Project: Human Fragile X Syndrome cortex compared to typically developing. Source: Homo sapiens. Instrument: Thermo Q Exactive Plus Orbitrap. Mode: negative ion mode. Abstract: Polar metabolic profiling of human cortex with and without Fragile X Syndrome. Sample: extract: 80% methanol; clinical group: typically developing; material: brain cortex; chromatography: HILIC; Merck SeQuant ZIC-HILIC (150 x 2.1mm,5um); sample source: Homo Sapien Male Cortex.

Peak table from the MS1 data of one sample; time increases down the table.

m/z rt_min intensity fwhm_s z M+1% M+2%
151.044 6.85 7.4e4 10 - - -
89.032 6.85 5.7e4 6 - - -
137.060 6.85 4.4e4 72 - - -
293.997 6.85 4.4e4 17 - - -
201.113 6.85 3.8e4 22 - - -
354.083 6.86 1.5e5 20 1 17 -
96.976 6.88 1.0e5 167 - - -
82.040 6.88 5.8e4 11 - - -
130.022 6.88 4.6e4 32 - - -
139.006 6.88 4.6e4 46 - - -
89.050 6.88 4.2e4 20 - - -
228.107 6.88 4.1e4 17 1 14 -
215.092 6.88 4.1e4 19 - - -
150.041 6.88 3.7e4 16 - - -
242.041 6.88 7.5e4 27 - - -
374.077 6.88 6.8e4 10 - - -
219.098 6.90 3.0e5 36 - - -
132.056 6.90 2.9e5 7 - - -
187.108 6.90 2.3e5 19 - - -
145.051 6.90 1.7e5 7 - - -
148.051 6.90 1.2e5 6 - - -
121.051 6.90 1.1e5 6 - - -
130.040 6.90 1.1e5 7 - - -
92.024 6.90 9.9e4 6 - - -
134.035 6.90 9.6e4 7 - - -
122.035 6.90 9.5e4 6 - - -
105.045 6.90 8.3e4 6 - - -
151.020 6.90 8.2e4 7 - - -
113.034 6.90 6.5e4 68 - - -
189.077 6.90 6.4e4 23 - - -
150.066 6.90 6.2e4 13 - - -
124.050 6.90 5.7e4 7 - - -
187.061 6.90 4.8e4 11 - - -
220.082 6.90 4.3e4 3 - - -
289.032 6.90 4.2e4 18 - - -
216.088 6.90 4.2e4 27 - - -
150.966 6.90 3.9e4 6 - - -
485.141 6.90 5.8e4 15 - - -
186.077 6.92 1.3e5 16 - - -
205.090 6.92 6.4e4 16 - - -
116.927 6.92 6.1e4 62 - - -
112.987 6.92 4.3e4 27 - - -
135.944 6.92 3.5e4 6 - - -
227.103 6.95 2.5e5 32 - - -
255.110 6.95 2.1e5 21 - - -
215.032 6.95 1.5e5 16 - - -
168.077 6.95 1.2e5 13 - - -
89.020 6.95 9.3e4 17 - - -
285.073 6.95 2.3e5 13 1 17 -
170.996 6.97 2.0e5 79 - - -
265.148 6.97 9.9e4 49 - - -
198.954 6.97 5.8e4 101 - - -
182.073 6.97 5.6e4 17 - - -
207.996 6.97 5.5e4 16 - - -
392.158 6.97 4.7e4 17 - - -
186.114 6.97 3.8e4 22 - - -
242.103 6.97 3.5e4 24 - - -
587.183 6.98 4.4e4 13 - - -
163.039 7.00 3.4e5 17 1 8 -
145.061 7.00 3.3e5 20 - - -
119.049 7.00 1.6e5 17 - - -
232.924 7.00 1.6e5 16 - - -
249.055 7.00 6.8e4 12 - - -
107.049 7.00 6.6e4 71 - - -
334.012 7.00 6.4e4 14 1 17 -
336.899 7.00 6.0e4 26 1 33 -
217.119 7.00 5.7e4 11 - - -
150.022 7.00 5.4e4 14 - - -
317.099 7.00 5.3e4 13 - - -
373.173 7.00 4.6e4 19 - - -
399.097 7.00 3.6e5 14 - - -
276.055 7.00 1.4e5 16 - - -
421.079 7.00 8.2e4 18 1 21 -
291.121 7.00 4.1e4 19 - - -
142.998 7.02 3.9e5 22 - - -
154.946 7.02 2.4e5 45 - - -
208.993 7.02 2.4e5 16 - - -
405.105 7.02 2.0e5 19 1 20 -
211.083 7.02 1.5e5 19 - - -
564.184 7.02 9.7e4 13 1 44 -
181.063 7.02 7.9e4 16 - - -
218.022 7.02 7.8e4 26 - - -
154.061 7.02 7.0e4 24 - - -
216.033 7.02 6.1e4 14 - - -
470.201 7.02 5.3e4 20 - - -
594.211 7.02 5.1e4 16 - - -
135.044 7.02 5.0e4 66 - - -
372.094 7.02 4.9e4 16 - - -
350.078 7.02 4.0e4 17 - - -
308.104 7.02 3.8e4 13 - - -
208.934 7.02 3.6e4 19 - - -
391.155 7.02 2.7e5 16 - - -
309.100 7.02 1.3e5 13 1 14 -
332.147 7.02 5.7e4 21 - - -
107.035 7.04 3.7e5 6 - - -
216.099 7.04 3.5e5 17 1 10 -
332.135 7.04 3.0e5 13 1 18 -
131.045 7.04 2.9e5 11 - - -
255.035 7.04 2.4e5 17 - - -
83.024 7.04 2.2e5 6 - - -
